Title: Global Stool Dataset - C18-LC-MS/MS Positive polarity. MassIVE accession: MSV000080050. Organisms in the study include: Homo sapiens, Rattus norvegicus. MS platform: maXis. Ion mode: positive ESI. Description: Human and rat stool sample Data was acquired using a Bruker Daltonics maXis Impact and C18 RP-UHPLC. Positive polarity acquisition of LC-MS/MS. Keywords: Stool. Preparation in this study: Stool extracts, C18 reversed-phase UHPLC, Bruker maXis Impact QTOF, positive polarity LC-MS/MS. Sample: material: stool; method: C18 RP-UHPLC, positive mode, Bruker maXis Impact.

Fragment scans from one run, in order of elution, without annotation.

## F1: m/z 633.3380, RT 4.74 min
{133.0850, 10}
{305.1531, 11}
{349.1813, 10}
{393.2079, 11}
{437.2342, 10}
{481.2555, 6}
{630.3275, 18}
{630.8270, 24}
{631.3337, 8}
{633.3370, 100}

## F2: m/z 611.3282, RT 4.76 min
{133.0852, 11}
{305.1542, 6}
{349.1824, 6}
{393.2115, 8}
{437.2345, 7}
{481.2605, 6}
{608.3179, 22}
{608.8175, 33}
{609.3185, 11}
{611.3268, 100}

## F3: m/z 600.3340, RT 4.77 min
{111.0447, 45}
{133.0866, 100}
{177.1113, 68}
{261.1280, 52}
{305.1552, 44}
{349.1819, 45}
{393.2089, 63}
{437.2378, 52}
{438.2390, 37}
{481.2644, 65}

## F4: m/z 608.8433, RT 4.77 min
{133.0856, 100}
{177.1112, 36}
{217.1045, 40}
{261.1309, 48}
{305.1568, 53}
{343.1657, 45}
{349.1850, 35}
{393.2098, 51}
{437.2345, 49}
{481.2610, 35}

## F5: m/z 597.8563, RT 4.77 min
{133.0847, 100}
{177.1109, 39}
{199.0939, 30}
{261.1306, 45}
{299.1363, 35}
{305.1591, 43}
{349.1818, 62}
{393.2083, 64}
{437.2343, 51}
{481.2614, 47}

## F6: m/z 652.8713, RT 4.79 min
{133.0854, 29}
{261.1294, 15}
{271.0591, 100}
{272.0618, 23}
{305.1593, 12}
{349.1842, 14}
{393.2101, 18}
{437.2349, 20}
{481.2587, 22}
{525.2875, 11}

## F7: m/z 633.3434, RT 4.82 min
{133.0850, 6}
{177.1120, 6}
{261.1311, 5}
{305.1551, 5}
{393.2082, 5}
{437.2338, 6}
{630.3304, 17}
{630.8284, 19}
{631.3340, 13}
{633.3384, 100}

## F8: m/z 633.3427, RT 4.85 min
{133.0854, 18}
{177.1109, 8}
{305.1529, 7}
{393.2074, 8}
{437.2343, 15}
{481.2608, 9}
{630.3301, 19}
{630.8292, 20}
{631.3314, 11}
{633.3369, 100}

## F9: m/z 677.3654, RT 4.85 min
{133.0855, 12}
{305.1565, 6}
{349.1820, 8}
{393.2074, 5}
{437.2346, 9}
{525.2830, 4}
{674.3600, 12}
{674.8576, 12}
{675.3626, 10}
{677.3636, 100}

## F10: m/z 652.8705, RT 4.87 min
{133.0860, 75}
{177.1125, 62}
{261.1291, 37}
{271.0590, 100}
{287.1471, 31}
{305.1568, 50}
{349.1796, 40}
{393.2094, 52}
{437.2336, 35}
{481.2603, 54}

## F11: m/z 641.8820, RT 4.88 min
{133.0853, 100}
{177.1101, 90}
{199.0943, 42}
{261.1323, 40}
{287.1459, 31}
{305.1573, 43}
{349.1784, 31}
{393.2085, 56}
{437.2345, 38}
{525.2853, 38}

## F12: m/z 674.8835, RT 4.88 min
{133.0854, 100}
{177.1134, 62}
{287.1452, 31}
{305.1541, 40}
{349.1846, 60}
{393.2082, 34}
{437.2345, 79}
{481.2587, 38}
{525.2896, 33}
{673.1312, 28}

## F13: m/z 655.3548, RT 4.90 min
{133.0855, 10}
{271.0587, 27}
{272.0621, 17}
{273.0648, 7}
{393.2076, 8}
{481.2596, 7}
{652.3429, 18}
{652.8459, 18}
{653.3458, 11}
{655.3527, 100}

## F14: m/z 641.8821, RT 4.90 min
{133.0852, 100}
{177.1119, 40}
{239.1495, 30}
{261.1279, 47}
{305.1555, 50}
{349.1790, 82}
{393.2072, 68}
{437.2326, 46}
{481.2597, 36}
{525.2826, 45}

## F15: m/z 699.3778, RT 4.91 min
{133.0859, 7}
{261.1310, 8}
{349.1813, 5}
{393.2079, 6}
{437.2344, 7}
{481.2612, 9}
{696.3708, 13}
{696.8745, 11}
{697.3727, 9}
{699.3784, 100}

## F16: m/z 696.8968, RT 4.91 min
{133.0845, 100}
{155.0705, 31}
{175.0973, 29}
{177.1114, 39}
{287.1461, 33}
{349.1809, 54}
{393.2092, 58}
{437.2344, 65}
{481.2604, 63}
{525.2891, 36}

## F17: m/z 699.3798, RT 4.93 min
{133.0851, 21}
{155.0707, 8}
{177.1121, 12}
{305.1580, 9}
{349.1766, 8}
{437.2302, 7}
{696.3663, 19}
{697.3636, 12}
{697.8660, 9}
{699.3789, 100}

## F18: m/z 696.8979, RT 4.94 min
{133.0864, 100}
{155.0693, 33}
{177.1104, 53}
{261.1292, 26}
{305.1560, 56}
{349.1828, 46}
{437.2396, 58}
{481.2612, 38}
{525.2861, 34}
{569.3099, 28}

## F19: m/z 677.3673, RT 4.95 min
{133.0851, 9}
{305.1553, 6}
{349.1808, 8}
{393.2087, 6}
{437.2342, 6}
{481.2608, 8}
{674.3555, 14}
{674.8582, 12}
{675.3582, 9}
{677.3653, 100}

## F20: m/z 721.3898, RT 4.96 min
{133.0861, 9}
{166.0858, 7}
{177.1115, 8}
{393.2105, 8}
{481.2596, 9}
{569.3101, 7}
{718.3819, 17}
{718.8846, 13}
{719.3820, 8}
{721.3911, 100}

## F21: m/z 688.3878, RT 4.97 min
{133.0855, 100}
{177.1109, 53}
{217.1037, 32}
{261.1275, 38}
{305.1578, 38}
{317.0666, 35}
{349.1816, 30}
{393.2095, 43}
{481.2585, 42}
{525.2811, 32}

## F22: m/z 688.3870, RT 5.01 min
{133.0850, 100}
{177.1129, 49}
{195.1242, 30}
{261.1276, 60}
{305.1580, 48}
{349.1831, 56}
{393.2073, 67}
{437.2336, 78}
{481.2632, 46}
{525.2887, 40}

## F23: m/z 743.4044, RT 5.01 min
{133.0859, 17}
{177.1119, 9}
{305.1551, 7}
{349.1811, 11}
{393.2114, 7}
{481.2626, 8}
{525.2886, 8}
{740.3934, 10}
{741.3995, 8}
{743.4041, 100}

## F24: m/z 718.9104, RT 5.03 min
{133.0856, 100}
{177.1120, 47}
{261.1333, 19}
{305.1566, 30}
{349.1810, 33}
{393.2082, 19}
{437.2360, 24}
{481.2604, 33}
{482.2640, 18}
{525.2852, 20}

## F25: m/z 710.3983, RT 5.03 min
{133.0850, 100}
{177.1109, 57}
{261.1323, 33}
{305.1521, 38}
{331.1685, 20}
{349.1842, 29}
{393.2079, 32}
{437.2336, 30}
{438.2347, 21}
{481.2596, 39}

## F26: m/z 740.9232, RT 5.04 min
{133.0848, 100}
{137.0583, 20}
{144.0777, 16}
{155.0711, 25}
{177.1122, 46}
{195.1193, 16}
{305.1661, 26}
{437.2358, 16}
{481.2620, 23}
{525.2959, 20}

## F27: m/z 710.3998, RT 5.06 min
{133.0849, 100}
{177.1114, 34}
{199.0937, 36}
{261.1295, 37}
{305.1558, 36}
{437.2362, 77}
{438.2361, 61}
{481.2604, 44}
{525.2831, 66}
{569.3091, 63}

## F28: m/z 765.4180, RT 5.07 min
{501.1863, 6}
{519.1965, 100}
{520.1984, 30}
{521.2026, 9}
{640.2459, 11}
{641.2558, 10}
{763.3182, 36}
{765.4160, 26}

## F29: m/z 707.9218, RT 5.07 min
{133.0847, 100}
{166.0880, 28}
{177.1100, 73}
{201.1256, 32}
{261.1289, 33}
{287.1454, 39}
{375.1928, 29}
{393.2046, 28}
{481.2617, 41}
{525.2865, 59}

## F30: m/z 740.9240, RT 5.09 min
{133.0848, 100}
{155.0686, 25}
{177.1111, 58}
{305.1582, 32}
{349.1834, 39}
{393.2074, 28}
{437.2357, 32}
{481.2595, 36}
{525.2905, 31}
{569.3115, 32}

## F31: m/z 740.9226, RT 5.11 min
{133.0844, 100}
{155.0694, 38}
{177.1112, 42}
{261.1314, 31}
{305.1577, 30}
{349.1831, 50}
{393.2087, 33}
{437.2334, 41}
{481.2586, 38}
{525.2849, 36}

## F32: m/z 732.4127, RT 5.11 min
{133.0847, 100}
{138.0536, 28}
{177.1117, 42}
{204.0853, 44}
{229.1519, 28}
{261.1296, 31}
{305.1586, 31}
{393.2048, 33}
{437.2315, 45}
{525.2902, 40}

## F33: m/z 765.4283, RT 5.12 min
{133.0862, 20}
{177.1117, 10}
{481.2588, 9}
{519.1956, 100}
{520.1975, 33}
{640.2437, 10}
{762.4069, 19}
{762.9083, 11}
{763.3180, 36}
{763.4048, 12}

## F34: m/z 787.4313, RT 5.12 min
{133.0848, 30}
{177.1087, 14}
{349.1840, 11}
{437.2346, 13}
{481.2584, 16}
{525.2817, 10}
{784.4186, 11}
{784.9150, 18}
{785.4193, 16}
{787.4292, 100}

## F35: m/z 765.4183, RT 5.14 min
{133.0853, 11}
{481.2614, 11}
{519.1955, 88}
{520.1976, 27}
{640.2484, 10}
{762.4033, 17}
{762.9100, 16}
{763.3163, 27}
{763.4074, 11}
{765.4158, 100}

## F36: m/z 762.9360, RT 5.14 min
{133.0859, 23}
{177.1117, 10}
{305.1543, 12}
{343.1653, 21}
{519.1961, 100}
{520.2001, 26}
{569.3143, 9}
{587.2858, 16}
{588.2833, 10}
{589.2987, 11}

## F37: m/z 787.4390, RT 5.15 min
{133.0847, 32}
{137.0590, 11}
{177.1106, 18}
{393.2095, 15}
{437.2303, 14}
{525.2790, 14}
{784.4265, 18}
{784.9240, 11}
{785.4202, 18}
{787.4305, 100}

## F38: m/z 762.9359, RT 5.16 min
{133.0852, 18}
{343.1641, 93}
{344.1678, 24}
{464.2149, 17}
{465.2240, 17}
{519.1961, 100}
{520.1982, 21}
{587.2845, 51}
{588.2921, 18}
{589.2983, 24}

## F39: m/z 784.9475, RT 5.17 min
{133.0854, 100}
{155.0689, 27}
{177.1101, 63}
{305.1533, 29}
{349.1824, 53}
{394.2171, 27}
{437.2328, 44}
{481.2599, 32}
{525.2867, 40}
{569.3138, 24}

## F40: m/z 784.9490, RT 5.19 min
{133.0854, 96}
{137.0588, 29}
{177.1108, 100}
{327.1978, 31}
{349.1816, 46}
{375.1980, 41}
{393.2107, 66}
{437.2345, 63}
{481.2605, 87}
{613.3433, 53}

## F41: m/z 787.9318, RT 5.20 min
{133.0831, 34}
{177.1125, 14}
{199.0914, 9}
{349.1831, 9}
{393.2121, 10}
{525.2760, 12}
{784.4232, 10}
{784.9238, 9}
{785.4124, 12}
{787.9348, 100}

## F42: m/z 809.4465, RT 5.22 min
{133.0847, 14}
{177.1121, 8}
{261.1258, 7}
{437.2379, 8}
{525.2864, 6}
{569.3118, 6}
{806.4363, 12}
{806.9350, 8}
{807.4459, 7}
{809.4431, 100}

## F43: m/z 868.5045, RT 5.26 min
{175.1161, 2}
{177.1101, 3}
{219.1251, 3}
{299.1389, 4}
{323.1074, 2}
{569.3213, 2}
{614.6971, 2}
{742.3216, 2}
{775.4149, 2}
{868.5038, 100}

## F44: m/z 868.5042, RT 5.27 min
{195.1405, 3}
{261.1576, 3}
{299.1407, 4}
{371.6667, 3}
{481.6857, 3}
{497.2478, 3}
{520.0969, 3}
{696.3771, 3}
{701.8221, 3}
{868.5048, 100}

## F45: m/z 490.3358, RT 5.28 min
{120.0818, 40}
{161.1296, 26}
{243.1680, 83}
{244.1732, 38}
{257.1268, 24}
{275.2035, 35}
{293.2082, 44}
{327.1300, 26}
{386.1566, 27}
{490.3364, 100}

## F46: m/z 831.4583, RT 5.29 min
{133.0851, 44}
{177.0521, 16}
{177.1106, 24}
{180.1004, 28}
{188.1032, 18}
{221.1398, 19}
{299.1430, 14}
{393.2130, 14}
{463.2449, 15}
{831.4561, 100}

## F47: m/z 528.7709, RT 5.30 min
{145.0487, 14}
{255.2113, 15}
{273.2226, 10}
{416.3517, 13}
{417.3523, 14}
{457.2031, 14}
{519.7630, 15}
{520.2623, 17}
{520.7682, 13}
{528.7700, 100}

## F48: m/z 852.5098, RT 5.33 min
{133.0859, 9}
{144.0796, 4}
{177.1104, 4}
{267.1310, 5}
{274.1427, 5}
{290.1637, 4}
{354.1020, 4}
{850.4442, 9}
{850.9808, 5}
{852.5095, 100}

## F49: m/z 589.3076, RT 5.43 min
{343.1695, 100}
{343.7752, 4}
{344.1700, 68}
{345.1714, 7}
{464.2190, 17}
{465.2259, 16}
{466.2324, 9}
{467.2411, 7}
{587.2873, 5}
{589.3052, 25}

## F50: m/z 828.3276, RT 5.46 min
{180.1012, 88}
{181.1067, 13}
{301.1535, 100}
{302.1566, 19}
{303.1678, 16}
{304.1715, 10}
{391.0961, 11}
{403.0955, 24}
{404.0958, 8}
{528.1794, 14}

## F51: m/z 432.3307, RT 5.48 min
{95.0870, 31}
{109.1004, 29}
{121.0982, 28}
{215.0689, 29}
{232.0982, 27}
{242.1224, 26}
{275.2058, 31}
{299.1379, 28}
{300.1520, 25}
{432.3317, 100}

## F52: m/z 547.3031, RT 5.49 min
{131.0806, 19}
{157.1037, 20}
{201.0718, 19}
{212.1545, 19}
{241.1873, 20}
{338.2594, 28}
{373.1982, 21}
{412.2823, 34}
{488.1936, 21}
{547.3014, 100}

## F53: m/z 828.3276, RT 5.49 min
{133.0868, 17}
{180.1010, 100}
{301.1542, 45}
{302.1555, 11}
{303.1692, 80}
{304.1739, 12}
{305.1708, 14}
{403.0920, 21}
{437.2350, 11}
{526.1706, 16}

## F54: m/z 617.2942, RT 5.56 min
{373.1721, 100}
{374.1782, 21}
{462.2027, 19}
{463.2069, 14}
{464.2127, 21}
{465.2258, 12}
{494.2299, 9}
{540.0112, 10}
{585.2678, 10}
{587.2824, 9}

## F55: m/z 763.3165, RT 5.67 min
{346.1892, 27}
{390.1761, 26}
{462.2012, 100}
{463.2094, 78}
{464.2133, 42}
{587.2874, 69}
{588.2899, 31}
{638.2350, 49}
{639.2427, 39}
{763.3099, 27}

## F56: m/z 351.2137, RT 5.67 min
{119.0499, 26}
{137.0554, 27}
{147.0434, 29}
{151.0752, 22}
{185.1340, 20}
{189.0534, 32}
{197.0794, 41}
{247.1114, 19}
{257.1277, 24}
{351.2136, 100}

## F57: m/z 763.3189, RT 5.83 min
{419.2157, 42}
{462.2017, 87}
{463.2063, 100}
{464.2136, 38}
{585.2670, 23}
{587.2869, 65}
{588.2861, 37}
{638.2327, 52}
{639.2418, 81}
{763.3160, 36}

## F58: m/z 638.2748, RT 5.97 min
{162.0214, 21}
{173.0894, 18}
{177.0323, 100}
{179.0475, 40}
{285.1831, 33}
{286.1900, 21}
{288.0617, 27}
{308.0887, 31}
{412.2842, 33}
{463.2114, 21}

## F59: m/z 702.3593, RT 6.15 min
{343.1630, 100}
{344.1653, 27}
{371.2130, 7}
{464.2136, 9}
{465.2202, 10}
{466.2303, 9}
{467.2405, 10}
{589.3008, 55}
{590.3003, 19}
{591.3075, 9}

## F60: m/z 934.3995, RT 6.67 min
{116.0695, 16}
{187.1432, 7}
{229.1593, 7}
{237.1217, 19}
{265.1188, 8}
{299.1370, 63}
{300.1452, 15}
{457.1555, 10}
{475.1713, 100}
{476.1757, 24}

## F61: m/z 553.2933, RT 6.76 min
{130.0866, 31}
{144.0997, 22}
{145.0993, 30}
{147.1163, 23}
{159.1170, 24}
{175.1518, 29}
{201.1608, 35}
{245.1494, 26}
{448.2422, 26}
{553.2932, 100}

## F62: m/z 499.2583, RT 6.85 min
{147.1136, 12}
{173.1320, 14}
{175.1450, 12}
{187.0981, 14}
{187.1458, 13}
{188.1429, 15}
{238.0831, 16}
{378.2637, 15}
{425.2189, 15}
{499.2577, 100}

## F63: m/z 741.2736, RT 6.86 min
{185.1368, 13}
{269.1292, 17}
{297.1239, 21}
{455.1666, 20}
{477.2685, 14}
{523.2338, 19}
{524.2350, 28}
{565.2429, 25}
{737.4659, 14}
{741.2791, 100}

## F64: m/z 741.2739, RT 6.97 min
{279.1099, 33}
{280.1140, 20}
{297.1214, 60}
{455.1443, 25}
{523.2294, 28}
{524.2362, 14}
{565.2451, 39}
{566.2474, 27}
{723.2649, 15}
{741.2781, 100}

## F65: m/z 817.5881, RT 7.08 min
{245.1528, 7}
{319.2412, 5}
{337.2522, 12}
{355.2669, 100}
{356.2674, 76}
{357.2695, 8}
{373.2761, 91}
{374.2776, 44}
{375.2796, 5}
{391.2837, 5}

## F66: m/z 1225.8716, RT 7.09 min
{355.2646, 77}
{356.2667, 24}
{373.2759, 100}
{374.2775, 43}
{375.2798, 5}
{391.2840, 12}
{799.5727, 9}
{800.5751, 5}
{817.5848, 33}
{818.5873, 21}

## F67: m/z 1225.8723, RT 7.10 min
{355.2645, 78}
{356.2664, 25}
{373.2760, 100}
{374.2774, 45}
{375.2792, 5}
{391.2839, 10}
{799.5721, 8}
{800.5752, 5}
{817.5849, 31}
{818.5870, 19}

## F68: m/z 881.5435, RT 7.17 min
{355.2625, 100}
{356.2660, 30}
{357.2747, 11}
{373.2720, 61}
{374.2755, 17}
{391.2800, 6}

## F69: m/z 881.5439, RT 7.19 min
{337.2510, 7}
{355.2622, 100}
{356.2657, 23}
{357.2756, 14}
{373.2724, 76}
{374.2742, 19}
{391.2801, 4}

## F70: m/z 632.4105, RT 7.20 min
{337.2509, 12}
{355.2625, 100}
{356.2659, 37}
{373.2735, 11}
{374.2713, 9}
{429.2297, 10}
{447.2425, 36}
{465.2508, 37}
{466.2582, 15}
{483.2656, 16}

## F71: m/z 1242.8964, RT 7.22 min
{355.2625, 39}
{356.2658, 13}
{373.2730, 100}
{374.2756, 25}
{391.2820, 16}
{426.3206, 87}
{427.3246, 24}
{431.2765, 14}
{817.5802, 41}
{818.5846, 20}

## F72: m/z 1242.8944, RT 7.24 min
{355.2618, 52}
{356.2638, 14}
{373.2730, 100}
{374.2761, 33}
{391.2847, 18}
{426.3212, 88}
{427.3240, 23}
{431.2763, 16}
{817.5818, 39}
{818.5825, 20}

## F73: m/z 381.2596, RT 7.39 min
{133.0529, 10}
{194.0976, 17}
{202.1184, 14}
{203.1763, 11}
{255.2039, 12}
{299.1359, 14}
{341.2477, 10}
{375.1694, 10}
{379.2501, 11}
{381.2617, 100}

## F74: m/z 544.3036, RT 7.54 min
{95.0868, 9}
{162.1114, 100}
{163.1155, 12}
{163.1428, 6}
{225.1258, 5}
{341.1870, 5}
{383.2030, 7}
{485.2320, 11}
{486.2307, 5}
{486.2736, 5}

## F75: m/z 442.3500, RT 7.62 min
{109.1007, 13}
{123.1183, 13}
{144.0997, 12}
{151.1104, 12}
{161.1386, 13}
{170.0596, 9}
{179.1416, 12}
{233.1473, 12}
{283.1936, 11}
{442.3517, 100}

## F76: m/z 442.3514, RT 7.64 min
{109.0990, 13}
{121.0981, 15}
{122.0256, 11}
{135.0795, 10}
{135.1145, 12}
{137.0928, 11}
{144.1001, 13}
{161.1344, 22}
{230.1211, 12}
{442.3503, 100}

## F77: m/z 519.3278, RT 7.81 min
{162.1104, 71}
{207.1046, 34}
{207.1344, 34}
{262.2503, 62}
{299.1361, 28}
{366.3174, 27}
{411.2180, 31}
{447.2425, 38}
{517.3157, 45}
{519.3254, 100}

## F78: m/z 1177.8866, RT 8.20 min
{339.2675, 5}
{357.2813, 100}
{358.2825, 49}
{359.2845, 5}
{375.2897, 22}
{376.2920, 5}

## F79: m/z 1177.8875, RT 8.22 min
{339.2676, 5}
{357.2814, 100}
{358.2825, 48}
{359.2844, 5}
{375.2892, 20}
{376.2926, 4}

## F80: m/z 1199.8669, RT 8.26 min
{357.2770, 9}
{415.2813, 100}
{416.2837, 25}
{417.2882, 5}
{433.2918, 17}
{434.2955, 4}

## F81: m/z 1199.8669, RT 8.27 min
{357.2772, 4}
{415.2807, 100}
{416.2838, 22}
{417.2856, 5}
{433.2908, 18}
{434.2937, 5}
{807.5732, 5}

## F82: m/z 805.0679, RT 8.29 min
{357.2783, 41}
{358.2802, 9}
{415.2812, 100}
{416.2840, 15}
{431.2481, 5}
{433.2901, 26}
{434.2966, 5}
{449.2572, 11}
{450.2597, 8}
{787.5207, 5}

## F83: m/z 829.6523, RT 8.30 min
{201.1630, 7}
{243.2109, 7}
{357.2775, 30}
{358.2808, 15}
{365.3168, 9}
{383.3307, 32}
{384.3336, 8}
{401.3402, 100}
{402.3452, 26}
{419.3489, 14}

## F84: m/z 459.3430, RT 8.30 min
{147.1182, 28}
{149.1333, 30}
{165.0916, 100}
{275.1974, 28}
{357.2741, 48}
{409.1775, 38}
{411.1958, 70}
{429.2059, 30}
{449.2540, 34}
{459.3409, 74}

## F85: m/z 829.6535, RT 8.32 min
{175.1436, 8}
{243.2104, 7}
{357.2785, 38}
{358.2797, 11}
{365.3182, 9}
{383.3312, 33}
{384.3318, 14}
{401.3401, 100}
{402.3448, 27}
{419.3502, 14}

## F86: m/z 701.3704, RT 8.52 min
{278.1349, 4}
{329.1990, 3}
{359.1728, 3}
{365.1036, 4}
{382.2794, 4}
{539.3164, 13}
{540.3306, 5}
{541.3247, 3}
{698.3870, 4}
{701.3718, 100}

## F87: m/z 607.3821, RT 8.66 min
{151.0743, 100}
{165.0905, 31}
{191.1071, 21}
{192.1129, 17}
{203.1050, 17}
{205.1208, 13}
{215.1077, 20}
{291.2282, 15}
{431.3493, 25}
{605.3734, 15}

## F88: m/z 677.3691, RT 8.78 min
{68.9013, 10}
{123.1139, 13}
{136.9203, 10}
{225.0393, 10}
{263.2382, 25}
{515.3148, 19}
{611.3177, 10}
{661.3510, 11}
{674.4105, 10}
{677.3724, 100}

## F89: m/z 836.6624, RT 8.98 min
{125.0935, 5}
{129.1138, 5}
{178.0896, 5}
{299.1404, 6}
{582.8516, 20}
{583.8612, 6}
{653.6929, 5}
{681.7643, 5}
{709.7946, 6}
{836.6639, 100}

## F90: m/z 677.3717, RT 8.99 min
{347.1726, 3}
{347.6703, 4}
{349.1385, 3}
{351.0941, 3}
{362.2730, 3}
{501.3311, 2}
{515.3180, 13}
{516.3276, 3}
{662.5198, 3}
{677.3709, 100}

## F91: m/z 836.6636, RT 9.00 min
{123.1205, 4}
{149.1328, 5}
{229.1220, 4}
{289.1576, 3}
{517.6518, 3}
{531.3283, 4}
{582.8590, 10}
{583.8618, 9}
{709.7596, 7}
{836.6600, 100}

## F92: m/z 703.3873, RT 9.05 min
{165.0928, 12}
{229.1569, 11}
{286.1180, 12}
{306.2437, 11}
{360.1818, 11}
{408.2272, 11}
{429.3464, 11}
{691.9362, 11}
{701.4495, 16}
{703.3892, 100}

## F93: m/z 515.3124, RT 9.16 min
{104.1053, 30}
{146.9812, 20}
{184.0740, 9}
{185.0450, 7}
{263.2382, 7}
{313.2723, 17}
{459.2479, 100}
{460.2537, 7}
{478.3190, 9}
{485.7856, 8}

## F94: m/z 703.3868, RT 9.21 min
{100.0501, 9}
{104.1168, 8}
{184.0704, 20}
{185.1370, 8}
{411.6653, 10}
{496.9688, 8}
{513.2654, 8}
{541.3322, 16}
{701.4749, 8}
{703.3864, 100}

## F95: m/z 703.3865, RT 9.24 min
{125.0158, 8}
{216.2002, 11}
{219.1769, 9}
{355.2590, 9}
{363.1704, 13}
{428.2353, 9}
{541.3404, 15}
{565.3341, 15}
{694.4013, 9}
{703.3859, 100}

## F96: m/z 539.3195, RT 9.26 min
{163.1080, 16}
{165.0903, 14}
{167.0659, 12}
{184.0701, 12}
{217.2078, 13}
{287.2016, 13}
{289.1757, 13}
{289.2196, 12}
{299.1354, 14}
{539.3164, 100}

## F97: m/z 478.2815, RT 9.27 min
{116.0181, 14}
{121.0645, 12}
{149.0953, 11}
{165.0913, 25}
{308.2918, 100}
{309.2970, 14}
{339.2242, 17}
{339.2903, 14}
{475.7734, 11}
{478.2816, 60}

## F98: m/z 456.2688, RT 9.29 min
{145.1027, 13}
{165.0885, 22}
{171.0694, 13}
{215.1755, 23}
{251.0739, 15}
{282.2729, 14}
{339.2214, 13}
{347.2050, 15}
{452.2647, 13}
{456.2698, 100}

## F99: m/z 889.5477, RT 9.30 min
{113.0210, 5}
{133.0878, 7}
{175.0868, 5}
{277.2182, 5}
{502.2514, 5}
{514.2025, 5}
{718.1191, 5}
{885.6012, 5}
{886.6170, 6}
{889.5462, 100}

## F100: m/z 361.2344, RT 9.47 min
{116.1065, 31}
{131.0886, 6}
{140.9960, 5}
{249.1072, 14}
{250.1771, 7}
{313.1770, 8}
{333.6505, 5}
{334.3138, 6}
{337.2059, 5}
{361.2339, 100}

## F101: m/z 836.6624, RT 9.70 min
{131.0727, 13}
{212.1133, 15}
{215.0706, 13}
{292.8380, 14}
{499.3381, 13}
{533.1614, 14}
{582.8432, 16}
{583.8371, 13}
{658.3890, 13}
{836.6602, 100}

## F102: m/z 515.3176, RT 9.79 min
{121.0955, 15}
{149.1306, 14}
{248.2427, 15}
{311.0878, 17}
{332.9214, 15}
{340.2919, 18}
{363.2124, 15}
{407.2453, 19}
{473.1901, 16}
{515.3203, 100}

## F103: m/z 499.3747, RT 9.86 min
{135.1247, 8}
{153.1257, 7}
{164.0099, 7}
{184.0694, 11}
{278.1751, 7}
{427.1459, 8}
{469.3638, 15}
{470.3727, 17}
{497.3573, 12}
{499.3747, 100}

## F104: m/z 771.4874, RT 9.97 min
{167.0789, 18}
{185.1371, 16}
{221.1386, 16}
{293.1886, 15}
{301.1417, 19}
{328.1796, 17}
{453.2869, 17}
{454.0719, 16}
{484.1577, 16}
{771.4868, 100}

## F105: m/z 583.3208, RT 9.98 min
{155.0107, 39}
{207.1087, 15}
{231.0609, 13}
{277.2155, 15}
{301.1388, 88}
{302.1447, 100}
{303.1466, 25}
{307.2263, 14}
{341.3046, 18}
{492.2828, 13}

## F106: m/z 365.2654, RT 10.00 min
{91.0562, 10}
{119.0882, 9}
{123.0808, 8}
{164.0709, 9}
{178.0948, 9}
{279.1407, 10}
{282.2778, 9}
{286.0979, 10}
{363.2372, 19}
{365.2648, 100}

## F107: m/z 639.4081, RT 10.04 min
{168.1133, 13}
{311.2803, 13}
{329.1273, 13}
{355.0791, 20}
{365.2680, 76}
{375.1727, 15}
{515.1920, 15}
{518.1261, 25}
{518.7289, 13}
{639.4089, 100}

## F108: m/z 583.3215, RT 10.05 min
{155.0084, 10}
{180.1012, 37}
{277.2144, 9}
{297.1244, 10}
{299.1387, 100}
{301.1433, 41}
{302.1465, 17}
{307.2180, 10}
{341.2984, 8}
{464.2162, 40}

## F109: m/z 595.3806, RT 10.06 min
{105.0743, 13}
{133.0853, 12}
{149.0188, 12}
{291.2041, 12}
{301.1398, 42}
{313.1541, 9}
{317.1782, 12}
{317.2097, 10}
{319.2231, 41}
{595.3809, 100}

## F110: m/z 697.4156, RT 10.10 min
{146.0636, 11}
{166.0938, 13}
{193.0167, 10}
{341.3088, 15}
{365.2732, 14}
{381.1151, 11}
{387.3179, 11}
{521.4114, 13}
{641.4172, 13}
{697.4166, 100}

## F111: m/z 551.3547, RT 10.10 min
{117.0374, 7}
{184.0730, 7}
{197.1980, 9}
{202.1895, 9}
{261.2317, 8}
{277.2232, 14}
{290.1807, 7}
{399.2420, 8}
{516.2693, 7}
{551.3528, 100}

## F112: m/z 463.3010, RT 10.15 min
{98.9844, 19}
{121.1021, 7}
{127.0135, 11}
{155.0101, 9}
{183.0458, 19}
{187.1459, 10}
{217.1014, 8}
{241.1025, 7}
{337.2700, 17}
{463.3037, 100}

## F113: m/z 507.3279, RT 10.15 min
{161.1284, 12}
{189.0441, 9}
{237.9431, 16}
{309.2043, 9}
{319.2071, 9}
{339.2906, 20}
{384.9002, 9}
{417.1444, 9}
{461.2011, 9}
{507.3278, 100}

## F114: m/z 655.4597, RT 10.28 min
{335.1684, 13}
{337.1820, 63}
{338.1852, 22}
{339.1837, 7}
{353.1956, 7}
{355.1922, 100}
{356.1967, 25}
{357.1942, 8}
{373.2017, 8}
{655.4620, 6}

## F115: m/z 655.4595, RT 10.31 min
{165.0899, 10}
{299.1128, 6}
{335.1688, 8}
{336.1706, 8}
{337.1812, 72}
{338.1849, 17}
{355.1922, 100}
{356.1946, 18}
{373.2005, 6}
{655.4595, 6}

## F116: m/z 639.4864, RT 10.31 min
{165.0907, 56}
{321.2098, 20}
{339.2195, 77}
{340.2258, 23}
{346.2680, 15}
{357.2328, 100}
{358.2349, 40}
{375.2408, 34}
{376.2523, 18}
{639.4853, 31}

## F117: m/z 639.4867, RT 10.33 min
{165.0899, 100}
{319.2216, 12}
{321.2087, 27}
{339.2208, 78}
{340.2241, 27}
{357.2307, 86}
{358.2358, 21}
{375.2412, 38}
{637.4651, 16}
{639.4825, 20}

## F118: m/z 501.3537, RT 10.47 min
{156.9794, 7}
{175.1403, 10}
{176.1530, 8}
{222.8976, 7}
{279.1540, 10}
{283.0599, 7}
{301.1414, 8}
{343.2238, 7}
{362.7349, 9}
{501.3538, 100}
